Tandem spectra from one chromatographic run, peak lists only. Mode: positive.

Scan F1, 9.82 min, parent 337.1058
MZ = np.array([113.0546, 200.9640, 220.2150, 252.8919, 325.1429, 335.1406, 337.1053])
intensity = np.array([16, 19, 5, 24, 16, 21, 100])

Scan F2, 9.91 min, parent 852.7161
MZ = np.array([133.0890, 158.9624, 166.1187, 216.9204, 244.8388, 252.8760, 269.2387, 283.2634, 295.2637, 297.2805, 342.8889, 355.2976, 381.0948, 447.9129, 456.7618, 498.8799, 563.3975, 574.3881, 702.8072, 807.9812, 836.9787, 850.7629])
intensity = np.array([60, 100, 59, 63, 57, 57, 55, 77, 86, 56, 72, 68, 71, 62, 64, 63, 71, 54, 55, 58, 54, 55])

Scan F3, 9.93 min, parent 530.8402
MZ = np.array([90.9762, 91.0805, 154.1045, 158.9625, 161.0160, 170.9573, 184.8862, 226.9548, 226.9839, 256.9573, 266.9826, 315.2008, 342.3182, 391.9118, 402.2545, 460.7380, 465.1735, 487.8277, 514.5046, 528.0157, 528.2944, 528.6189])
intensity = np.array([39, 36, 49, 70, 41, 33, 34, 100, 50, 38, 30, 38, 36, 29, 38, 35, 39, 33, 30, 39, 52, 44])

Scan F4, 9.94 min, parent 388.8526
MZ = np.array([87.9770, 182.8914, 184.8889, 185.8850, 245.0034, 281.2491, 320.8588, 324.8485, 324.9811, 332.2205, 346.2169, 372.2209])
intensity = np.array([81, 58, 61, 50, 9, 69, 100, 75, 31, 94, 100, 92])

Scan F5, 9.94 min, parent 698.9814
MZ = np.array([96.9159, 158.9645, 159.9633, 177.1120, 206.9510, 226.9499, 240.1980, 243.1772, 294.9335, 301.2176, 352.9069, 420.8118, 430.9119, 486.3535, 543.4013, 559.4968, 695.5836, 696.0402, 696.3129, 696.5072, 696.5680, 698.9877])
intensity = np.array([27, 51, 27, 28, 28, 73, 29, 27, 29, 33, 27, 30, 78, 38, 33, 33, 30, 32, 28, 33, 30, 100])

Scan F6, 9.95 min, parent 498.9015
MZ = np.array([90.9763, 118.0892, 158.9685, 159.9710, 182.0886, 216.9700, 226.9522, 227.0011, 227.9575, 252.8759, 270.8196, 294.9401, 296.8589, 311.2957, 320.8611, 362.9271, 363.9262, 381.8517, 423.7779, 428.8510, 491.5099, 497.2737])
intensity = np.array([66, 31, 98, 22, 25, 16, 100, 30, 19, 27, 24, 25, 17, 32, 20, 25, 17, 26, 22, 24, 29, 18])

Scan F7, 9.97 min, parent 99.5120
MZ = np.array([79.0184, 86.9434, 87.0024, 87.9789, 88.0046, 88.0225, 89.0012, 90.0072, 91.0235, 96.0103, 97.0082, 97.0274, 98.0074])
intensity = np.array([25, 7, 13, 6, 18, 100, 12, 7, 7, 5, 48, 37, 22])

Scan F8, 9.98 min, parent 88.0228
MZ = np.array([79.0159, 80.0209, 88.0220])
intensity = np.array([100, 53, 94])

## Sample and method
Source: Homo sapiens
Instrument: maXis
Study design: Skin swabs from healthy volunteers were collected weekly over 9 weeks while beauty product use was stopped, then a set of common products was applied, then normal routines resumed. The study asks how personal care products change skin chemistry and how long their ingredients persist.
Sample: treatment: personal products resumed; time: week 9; clinical group: healthy; method: C18 positive ESI, maXis Q-TOF; material: skin swab, Foot
Dataset: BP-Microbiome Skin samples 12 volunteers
